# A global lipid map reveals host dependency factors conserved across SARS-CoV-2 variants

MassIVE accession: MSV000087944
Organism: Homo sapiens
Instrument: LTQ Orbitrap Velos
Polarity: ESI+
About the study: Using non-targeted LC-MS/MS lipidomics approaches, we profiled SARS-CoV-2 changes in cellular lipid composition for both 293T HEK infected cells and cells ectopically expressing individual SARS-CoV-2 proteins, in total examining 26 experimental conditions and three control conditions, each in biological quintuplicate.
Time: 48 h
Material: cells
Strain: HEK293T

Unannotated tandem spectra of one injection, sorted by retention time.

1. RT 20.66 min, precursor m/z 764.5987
184.074|100 185.078|45 186.079|47 187.082|10

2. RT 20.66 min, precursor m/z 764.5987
184.032|100 185.038|45 186.060|54 187.046|12

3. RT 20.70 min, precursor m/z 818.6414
184.046|11 633.649|27 677.598|9 760.593|100

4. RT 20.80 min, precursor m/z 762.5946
184.050|100 185.056|26 186.032|10 378.291|14 385.260|6

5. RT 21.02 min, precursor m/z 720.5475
577.565|11 578.605|14 579.563|100

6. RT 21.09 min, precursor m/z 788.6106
184.055|100 185.085|25 186.059|7 788.606|11

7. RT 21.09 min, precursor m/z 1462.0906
577.481|30 603.600|100 718.568|42 742.034|7 743.722|30 744.571|32 758.773|20 762.628|15 984.206|10 1320.994|10

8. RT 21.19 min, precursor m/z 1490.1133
603.600|26 604.524|31 605.527|100 730.471|43 745.336|58 746.376|4 757.706|17 774.187|15

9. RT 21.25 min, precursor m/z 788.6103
184.074|100 185.078|21 186.079|7

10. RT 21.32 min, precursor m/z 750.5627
184.074|100 185.078|24 186.079|11

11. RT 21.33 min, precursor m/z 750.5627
184.040|100 185.046|21 186.069|7 359.375|7 364.402|7 387.342|9 392.366|15 625.668|14 626.596|28 663.415|26 705.743|7 706.593|24 707.614|30 732.625|8

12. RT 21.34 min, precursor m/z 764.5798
361.328|4 378.264|100 387.278|52 404.266|17 746.543|17

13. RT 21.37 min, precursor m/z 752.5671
363.309|34 364.279|22 389.347|14 390.288|100 611.561|36 734.561|18

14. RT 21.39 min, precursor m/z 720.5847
184.065|100 185.037|32 186.112|14 479.359|5 480.421|6 579.661|5

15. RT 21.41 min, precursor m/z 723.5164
120.967|31 133.087|8 146.983|52 164.010|9 184.075|79 185.078|47 186.079|49 187.082|14 552.341|8 577.520|21 599.503|51 603.537|86 608.397|10 625.521|100

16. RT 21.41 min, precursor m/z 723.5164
184.018|11 185.026|4 186.042|10 577.630|6 599.529|43 603.523|16 625.560|100 664.343|49 706.621|14

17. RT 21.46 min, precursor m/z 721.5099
184.074|100 185.078|47 186.079|43 187.082|12

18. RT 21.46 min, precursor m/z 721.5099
184.126|100 185.078|37 186.093|36 187.169|17 311.195|5 479.554|5 480.831|7 581.662|6 660.443|5 663.511|69 678.609|5 679.670|5 704.904|33 705.584|49

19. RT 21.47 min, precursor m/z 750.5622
184.074|100 185.078|24 186.079|12

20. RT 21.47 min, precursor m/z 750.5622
184.065|100 185.060|17 186.032|7 364.426|10 387.412|10 390.384|7 392.341|12 603.666|10 625.664|7 626.642|28 652.635|9 663.501|21 707.576|23 721.338|6

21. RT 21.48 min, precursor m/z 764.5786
184.113|22 280.347|6 359.234|11 361.420|5 378.273|100 387.300|64 404.354|13 406.284|32 623.573|4 640.656|11 746.666|28

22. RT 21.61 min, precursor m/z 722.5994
184.074|100 185.078|25 186.079|11

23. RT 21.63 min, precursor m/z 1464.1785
720.614|100 734.628|11 744.588|68 758.640|11 903.638|5 927.662|7 1405.034|4

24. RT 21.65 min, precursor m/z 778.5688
283.247|5 385.280|20 386.273|42 387.251|27 389.245|18 390.261|39 392.298|70 393.270|100 394.256|51 637.545|9 735.450|9 759.639|6 760.542|40

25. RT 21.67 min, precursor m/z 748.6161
184.049|100 185.040|26 186.038|8 607.547|8 625.511|5 704.916|4 705.539|55

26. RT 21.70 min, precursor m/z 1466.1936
720.538|100 721.623|5 734.629|14 746.005|14 746.655|97 760.696|14 903.607|9 929.665|8 1407.237|4

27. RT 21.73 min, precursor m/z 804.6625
95.086|9 120.967|23 146.982|28 164.009|31 184.074|100 185.078|22 186.079|19 386.279|18 387.283|14 621.524|11 641.551|20 663.536|76 745.519|29 761.509|11

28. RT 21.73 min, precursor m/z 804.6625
386.371|11 418.327|29 419.269|38 420.373|16 464.381|9 605.594|13 619.454|22 663.477|80 664.420|8 744.860|7 745.527|100 746.580|18 761.490|75 786.593|15

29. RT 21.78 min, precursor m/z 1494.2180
745.978|6 746.629|62 747.590|100 748.578|51 760.573|8 761.605|17 762.669|8 929.712|4 930.668|8 931.687|5 1435.211|7

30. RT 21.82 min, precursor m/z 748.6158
184.074|100 185.078|25 186.079|10

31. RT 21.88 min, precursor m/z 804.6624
292.322|5 390.298|100 415.355|53 663.542|8 786.795|11

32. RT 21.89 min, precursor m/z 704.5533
95.086|5 184.074|17 266.286|7 267.289|10 268.294|6 313.275|12 314.279|18 315.282|8 339.291|56 340.294|100 341.297|67 364.265|10 365.266|10 366.269|6

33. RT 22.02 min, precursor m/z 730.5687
339.379|15 340.360|26 341.339|18 390.363|58 391.359|100 392.340|54 712.643|29

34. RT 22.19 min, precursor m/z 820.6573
184.006|42 504.386|7 524.549|4 532.538|4 635.670|15 679.650|20 760.536|9 761.603|75 762.599|100 802.777|6

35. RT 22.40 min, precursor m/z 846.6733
661.647|100 705.622|29 786.596|8 787.654|6 788.630|23

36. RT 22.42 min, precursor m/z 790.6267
184.074|100 185.078|20 186.079|7

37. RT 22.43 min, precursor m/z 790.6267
184.046|100 185.066|25 186.083|9 506.281|6 747.509|5

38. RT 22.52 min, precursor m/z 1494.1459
605.695|64 606.654|100 607.716|16 707.495|9 708.582|5 725.822|11 732.804|13 746.286|51 747.597|96 748.680|74 759.678|12 791.584|6 1434.698|11 1462.002|6

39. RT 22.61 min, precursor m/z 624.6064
283.315|47 297.283|50 311.263|9 312.302|11 383.447|9 537.524|18 548.032|23 548.708|70 551.593|14 565.928|9 566.634|100 568.177|9 588.444|10 605.992|34

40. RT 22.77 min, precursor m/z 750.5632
120.967|7 164.009|11 184.074|100 185.078|26 186.079|10 609.528|4 707.500|9

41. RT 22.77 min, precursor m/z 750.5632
184.020|76 185.034|14 186.103|5 364.302|8 414.297|4 603.515|6 604.617|7 609.614|22 625.657|19 626.632|23 663.504|6 707.504|100 732.656|4

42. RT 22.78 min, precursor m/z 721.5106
120.967|10 184.074|100 185.078|16 279.268|4 481.270|6 721.505|6

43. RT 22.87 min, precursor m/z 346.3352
79.080|4 81.109|9 83.076|5 93.092|4 95.059|10 99.072|5 109.062|5 111.065|8 121.023|18 135.059|22 149.064|10 163.147|6 253.236|7 272.286|100

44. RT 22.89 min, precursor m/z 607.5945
184.074|4 439.203|12 495.269|100 551.332|64

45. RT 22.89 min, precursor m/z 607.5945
299.254|21 300.292|30 301.264|22 347.385|25 348.372|23 495.215|14 551.325|68 572.551|100 589.759|10 590.585|68 591.191|4

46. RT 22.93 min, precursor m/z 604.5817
264.253|100 265.287|8 282.348|9 299.262|55 335.278|4 345.342|50 347.408|5 568.622|8 569.654|62 574.567|12 585.917|11 586.605|72 587.551|69

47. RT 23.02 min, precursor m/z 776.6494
164.009|6 184.074|100 185.078|22 186.079|8 635.541|4 733.519|14

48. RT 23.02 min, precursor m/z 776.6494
184.068|97 185.070|21 186.080|5 414.351|6 635.608|15 653.653|7 732.969|9 733.601|100

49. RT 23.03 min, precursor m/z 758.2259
149.046|46 167.056|29 184.075|40 221.086|27 225.044|29 239.096|30 281.053|27 285.011|14 299.063|100 341.020|18 344.979|20 355.072|37 359.030|75 415.039|45

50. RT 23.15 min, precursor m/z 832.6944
95.086|5 102.128|5 164.009|10 184.074|99 233.113|7 309.279|7 382.124|5 387.290|9 415.322|12 456.022|5 523.333|5 691.570|15 750.530|7 774.542|100

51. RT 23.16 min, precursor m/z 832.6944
184.043|6 418.416|16 446.458|13 523.517|7 647.674|16 691.667|26 730.028|7 730.742|12 731.613|71 774.647|100 775.708|11 788.323|5 789.659|26 814.618|12

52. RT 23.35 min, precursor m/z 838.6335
146.983|100 633.586|42 653.609|5 654.611|17 655.565|64 778.604|7 779.559|24 838.636|11

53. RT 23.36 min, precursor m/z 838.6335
655.737|24 777.969|11 778.979|81 779.979|100

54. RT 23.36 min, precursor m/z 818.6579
184.075|100 185.078|19 186.079|5 818.654|10

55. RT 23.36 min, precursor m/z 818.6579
184.019|100 185.014|19

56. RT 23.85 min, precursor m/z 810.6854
120.967|19 133.086|10 146.983|100 164.009|30 184.074|43 207.999|13 262.254|40 605.546|29 626.590|16 627.606|65 647.600|22 669.584|23 750.577|8 751.575|53

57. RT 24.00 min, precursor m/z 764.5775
146.983|37 640.604|100

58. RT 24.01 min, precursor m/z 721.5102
174.838|6 177.193|6 184.075|100 185.078|16 207.053|6 207.874|6 214.989|6 239.114|6 324.029|6 357.797|6 371.216|6 437.202|6 443.097|6 605.133|6

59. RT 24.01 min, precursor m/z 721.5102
184.006|100 410.374|23 422.345|13 431.391|11 437.209|23 580.750|28 597.474|34 623.643|42 633.550|12 639.651|12 661.453|12 702.787|29 703.613|51 704.822|15

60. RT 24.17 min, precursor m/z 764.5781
497.349|8 617.518|7 618.625|6 623.498|9 639.551|8 640.619|100 643.700|12 644.725|27 665.577|16 666.586|39 721.583|23 745.636|9 746.623|14

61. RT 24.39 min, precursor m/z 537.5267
99.121|14 113.124|14 123.097|10 127.103|18 137.076|6 141.116|20 155.146|22 169.161|22 225.206|39 239.210|25 281.215|100 297.310|46 299.335|7 309.273|5

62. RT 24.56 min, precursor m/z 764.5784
102.128|100 179.198|6 184.075|31 211.903|6 279.953|9 298.102|5 455.550|5 541.164|6 590.594|6 616.888|7 640.605|12 693.754|6 714.526|6 746.547|17

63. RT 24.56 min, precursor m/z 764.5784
184.130|19 508.597|6 579.643|8 623.592|19 639.720|9 640.721|45 663.467|38 704.578|18 705.502|9 721.524|7 745.660|44 746.663|100 747.637|8 748.486|13

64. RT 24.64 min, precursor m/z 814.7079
184.074|100 264.269|17 265.273|19 266.276|5

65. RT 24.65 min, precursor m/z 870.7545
184.032|23 632.629|19 650.772|8 794.115|16 794.754|100 810.958|5 812.100|17 812.715|29

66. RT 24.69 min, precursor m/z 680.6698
265.173|13 298.311|16 338.210|8 339.347|9 340.734|12 358.791|12 407.481|8 603.694|18 604.712|89 622.624|63 643.636|8 645.565|10 662.585|69 663.546|100

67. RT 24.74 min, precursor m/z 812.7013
95.086|9 120.967|40 146.983|11 164.009|38 184.074|62 207.999|100 264.269|28 605.551|26 627.537|15 629.546|9 649.619|33 671.594|25 753.579|16 769.581|8

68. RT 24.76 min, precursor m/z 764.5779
184.093|5 369.153|6 509.128|9 579.526|6 623.652|7 640.692|21 663.489|21 705.700|7 706.738|9 728.726|5 745.582|51 746.584|100 747.739|7 748.475|6

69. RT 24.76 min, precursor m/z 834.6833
125.001|1 184.074|13 185.078|2 186.079|1 747.500|3 834.685|100

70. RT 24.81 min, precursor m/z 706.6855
184.074|100 185.077|5 294.938|4 404.274|4 434.105|4 580.367|11 643.291|5

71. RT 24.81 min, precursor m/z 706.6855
184.085|53 266.333|6 357.386|11 426.426|8 453.293|6 454.381|5 565.638|12 579.675|19 580.467|53 630.768|14 632.726|8 648.614|29 675.621|19 688.817|100

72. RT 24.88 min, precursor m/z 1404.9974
563.917|40 796.618|40 812.463|64 843.603|61 844.459|40 853.607|37 858.631|40 872.448|63 1175.781|76 1235.016|55 1266.083|37 1317.187|63 1363.141|55 1387.109|100

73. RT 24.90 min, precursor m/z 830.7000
184.007|100 812.683|4

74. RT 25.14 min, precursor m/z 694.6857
221.114|13 237.076|16 343.292|25 382.381|52 383.382|17 413.024|12 426.917|27 506.717|19 607.568|22 618.879|36 634.650|12 636.591|16 676.706|100 677.567|21

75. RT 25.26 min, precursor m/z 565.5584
113.119|17 127.137|18 141.056|19 155.158|18 169.161|28 183.150|27 197.052|20 239.249|22 253.204|45 281.308|34 291.302|43 297.267|44 299.353|10 309.237|100

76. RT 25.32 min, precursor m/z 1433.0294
609.704|27 794.685|25 832.349|24 835.263|28 839.511|42 854.517|32 857.459|23 858.568|36 871.680|100 872.588|40 876.600|24 886.592|49 1389.367|30 1415.097|33

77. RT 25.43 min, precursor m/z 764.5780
183.975|12 497.501|73 507.298|12 535.527|9 551.560|7 623.702|10 663.479|5 686.603|7 704.586|14 705.570|6 745.597|49 746.607|100 747.558|8 748.612|6

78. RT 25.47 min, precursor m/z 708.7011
197.156|6 323.208|7 383.368|5 399.772|11 451.498|13 466.472|5 542.359|7 614.670|11 632.557|100 648.703|8 650.642|81 672.851|7 675.783|7 690.377|33

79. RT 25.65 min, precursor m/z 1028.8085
504.453|41 522.425|7 746.710|30 764.622|100 844.877|9 845.867|23 968.096|17 968.878|20 969.895|28 983.016|8 999.052|21 1010.142|8 1010.924|11 1011.823|8

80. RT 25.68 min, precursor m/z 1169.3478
704.705|39 888.000|27 1025.833|38 1051.914|58 1053.910|24 1076.170|24 1079.965|47 1111.020|48 1134.309|31 1140.778|42 1148.613|35 1152.046|100 1152.920|83 1154.063|54

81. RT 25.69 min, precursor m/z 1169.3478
703.734|27 1024.613|49 1025.958|42 1050.901|100 1051.935|70 1054.172|43 1081.456|20 1096.568|22 1108.991|64 1111.137|53 1150.073|33 1150.903|79 1152.005|65 1152.944|29

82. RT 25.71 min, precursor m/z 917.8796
268.302|5 338.307|10 367.334|100 605.602|42 917.881|32

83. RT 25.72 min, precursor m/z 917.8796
605.893|100 899.847|17

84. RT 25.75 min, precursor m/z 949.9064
399.709|100 605.697|75 606.315|38

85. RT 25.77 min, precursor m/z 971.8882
840.925|4 895.958|4 939.965|100 940.948|48 953.920|5

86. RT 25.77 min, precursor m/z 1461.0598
575.410|19 589.569|17 641.751|18 853.541|44 854.500|54 857.554|26 867.497|59 868.447|40 871.461|74 872.426|100 885.744|98 886.573|77 899.357|33 1432.328|20

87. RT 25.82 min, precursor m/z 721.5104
184.045|100 309.187|12 397.229|78 435.320|18 455.473|12 577.590|10 580.687|16 595.278|14 597.514|15 639.522|13 661.687|36 663.746|12 702.813|44 703.733|48

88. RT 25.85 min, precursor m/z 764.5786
520.393|5 623.499|4 663.597|10 704.433|6 705.578|6 745.772|36 746.624|100 747.774|8

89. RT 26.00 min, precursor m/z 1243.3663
621.167|22 896.712|50 902.792|28 904.691|53 905.480|27 922.875|31 924.060|38 960.492|18 1113.036|18 1184.107|39 1185.965|25 1225.148|42 1226.144|100 1227.066|62

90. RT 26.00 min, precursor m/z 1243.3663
621.142|15 622.293|18 802.688|13 902.865|23 903.563|28 904.540|46 905.539|18 922.761|50 923.772|13 1111.075|14 1111.895|13 1182.927|17 1224.997|100 1226.045|92

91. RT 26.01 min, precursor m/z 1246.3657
833.809|22 897.024|53 897.911|58 905.854|26 907.186|100 954.216|34 1163.956|20 1186.947|22 1188.013|20 1212.354|28 1217.781|43 1224.055|27 1228.055|86 1228.704|36
